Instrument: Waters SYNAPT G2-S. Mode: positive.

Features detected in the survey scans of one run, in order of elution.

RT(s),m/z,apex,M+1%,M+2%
22,194.928,3.8e2,-,-
46,162.077,7.6e2,-,-
51,126.092,1.8e3,-,-
51,198.077,1.8e3,-,-
51,158.081,1.7e3,-,-
51,155.082,1.7e3,-,-
51,172.097,1.6e3,-,-
51,115.040,1.4e3,-,-
51,252.972,1.3e3,-,-
51,108.045,1.3e3,-,-
51,241.031,1.3e3,-,-
51,158.913,1.2e3,-,-
51,393.027,1.2e3,-,-
51,146.118,1.0e3,-,-
54,230.959,1.2e3,-,-
54,278.862,7.4e2,-,-
59,345.962,1.8e3,-,-
59,346.992,1.7e3,-,-
59,147.077,1.6e3,-,-
59,172.002,1.6e3,-,-
59,204.010,1.3e3,-,-
59,229.097,1.2e3,-,-
59,163.086,1.1e3,-,-
59,350.123,9.1e2,-,-
59,159.013,5.4e2,-,-
62,157.013,1.6e3,-,-
62,158.093,1.3e3,-,-
62,389.131,1.2e3,-,-
62,168.029,1.0e3,-,-
62,197.007,1.0e3,-,-
62,230.983,7.9e2,-,-
62,126.008,6.3e2,-,-
62,110.976,6.0e2,-,-
62,354.129,5.4e2,-,-
62,173.962,4.9e2,-,-
66,303.072,1.7e3,-,-
66,141.959,1.2e3,-,-
66,184.097,1.1e3,-,-
66,168.981,7.4e2,-,-
66,242.984,5.7e2,-,-
66,267.077,5.4e2,-,-
71,213.124,1.2e3,-,-
71,269.111,1.1e3,-,-
71,236.018,8.2e2,-,-
71,222.040,7.2e2,-,-
71,309.082,6.6e2,-,-
71,171.149,5.9e2,-,-
71,313.082,5.3e2,-,-
71,183.076,5.0e2,-,-
71,116.975,3.7e2,-,-
74,253.117,1.7e3,-,-
74,311.123,1.5e3,-,-
74,288.122,1.3e3,-,-
74,413.265,8.2e2,-,-
74,261.092,7.1e2,-,-
74,151.040,5.7e2,-,-
74,245.012,5.6e2,-,-
74,255.048,4.7e2,-,-
74,341.030,4.1e2,-,-
74,176.034,3.8e2,-,-
74,215.090,2.9e2,-,-
79,281.074,1.1e3,-,-
79,294.100,1.1e3,-,-
79,300.107,1.1e3,-,-
79,142.123,9.1e2,-,-
79,195.912,8.6e2,-,-
79,125.987,5.5e2,-,-
79,212.971,4.5e2,-,-
79,130.967,2.6e2,-,-
82,156.139,1.8e3,-,-
82,185.092,1.4e3,-,-
82,260.059,1.4e3,-,-
82,185.042,8.1e2,-,-
82,327.928,4.6e2,-,-
82,115.966,4.4e2,-,-
82,139.988,3.2e2,-,-
87,229.951,1.3e3,-,-
87,137.988,1.1e3,-,-
87,112.957,3.3e2,-,-
90,186.056,9.2e2,-,-
90,229.962,7.2e2,-,-
90,260.992,6.5e2,-,-
90,358.107,4.2e2,-,-
94,145.050,1.6e3,-,-
94,112.076,1.6e3,-,-
94,210.956,1.5e3,-,-
94,126.972,1.0e3,-,-
94,187.109,6.2e2,-,-
94,211.060,3.6e2,-,-
99,155.082,1.2e3,-,-
99,501.084,9.5e2,-,-
99,190.933,4.7e2,-,-
110,148.077,1.4e3,-,-
110,230.081,1.2e3,-,-
110,262.072,1.1e3,-,-
115,301.123,1.8e3,-,-
115,223.109,1.8e3,-,-
115,193.098,1.5e3,-,-
115,199.095,1.4e3,-,-
115,425.103,1.3e3,-,-
